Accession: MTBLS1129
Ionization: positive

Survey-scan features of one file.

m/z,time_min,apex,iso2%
572.289,2.44,3.4e3,-
429.470,2.44,2.7e3,-
388.552,2.44,6.4e3,-
437.745,2.44,5.1e3,-
488.567,2.44,3.9e3,-
366.676,2.44,3.0e3,-
438.240,2.44,2.9e3,-
155.154,2.45,7.2e3,-
292.164,2.45,3.5e3,-
231.907,2.45,4.4e3,-
466.269,2.45,3.9e3,-
359.230,2.45,2.8e3,-
586.288,2.45,2.6e3,-
480.278,2.46,1.4e4,-
626.792,2.46,7.7e3,-
218.151,2.46,5.8e3,-
430.845,2.46,3.4e3,-
403.891,2.46,3.2e3,-
452.233,2.46,2.7e3,-
201.111,2.46,2.6e3,-
316.212,2.46,2.5e3,-
239.966,2.46,7.7e3,-
554.550,2.46,4.2e3,-
648.770,2.46,3.9e3,-
426.260,2.46,3.3e3,-
360.461,2.46,3.2e3,-
492.926,2.46,2.9e3,-
416.567,2.47,6.1e3,-
434.873,2.47,4.3e3,-
355.932,2.47,3.0e3,-
651.806,2.47,3.0e3,-
461.251,2.48,1.1e4,-
506.267,2.48,9.7e3,-
506.517,2.48,8.8e3,-
399.965,2.48,4.1e3,-
405.417,2.48,3.8e3,-
532.613,2.48,3.7e3,-
674.685,2.48,3.6e3,-
405.214,2.48,3.6e3,-
624.345,2.48,2.7e3,-
236.992,2.48,2.5e3,-
687.371,2.48,1.3e4,-
471.234,2.48,7.4e3,-
691.368,2.48,6.4e3,-
70.013,2.48,5.2e3,-
474.236,2.48,5.1e3,-
353.678,2.48,4.9e3,-
399.712,2.48,4.1e3,-
353.928,2.48,3.6e3,-
706.343,2.48,3.6e3,-
473.898,2.48,3.5e3,-
637.840,2.48,3.3e3,-
483.881,2.48,2.7e3,-
356.180,2.48,2.7e3,-
301.119,2.49,7.8e3,-
491.620,2.49,2.7e3,-
554.808,2.49,1.4e4,-
370.543,2.49,9.5e3,-
477.560,2.49,4.5e3,-
382.859,2.49,4.1e3,-
573.781,2.49,3.5e3,-
279.092,2.50,5.8e3,-
327.523,2.50,5.1e3,-
174.022,2.50,3.4e3,-
384.772,2.50,3.3e3,-
258.133,2.50,2.9e3,-
522.289,2.50,2.6e3,-
490.780,2.50,1.1e4,-
379.712,2.51,1.4e4,-
460.276,2.51,5.0e3,-
465.238,2.51,4.3e3,-
398.686,2.51,3.8e3,-
469.005,2.51,3.1e3,-
391.553,2.51,1.4e4,-
586.824,2.51,1.0e4,-
468.757,2.51,4.5e3,-
285.100,2.51,3.9e3,-
334.850,2.51,3.1e3,-
375.408,2.51,3.1e3,-
188.921,2.52,8.9e3,-
231.910,2.52,7.9e3,-
375.206,2.52,7.0e3,-
88.022,2.52,6.3e3,-
280.098,2.52,6.1e3,-
100.113,2.52,5.5e3,-
101.951,2.52,3.6e3,-
269.126,2.52,1.8e4,-
167.013,2.52,1.8e4,-
445.241,2.52,1.6e4,-
501.773,2.52,1.3e4,-
239.966,2.52,8.4e3,-
404.199,2.52,4.4e3,-
188.069,2.52,3.9e3,-
271.916,2.52,3.2e3,-
129.980,2.52,2.9e3,-
667.865,2.52,2.6e3,-
457.890,2.52,2.6e3,-
585.375,2.53,1.6e4,-
448.521,2.53,8.3e3,-
489.688,2.53,5.4e3,-
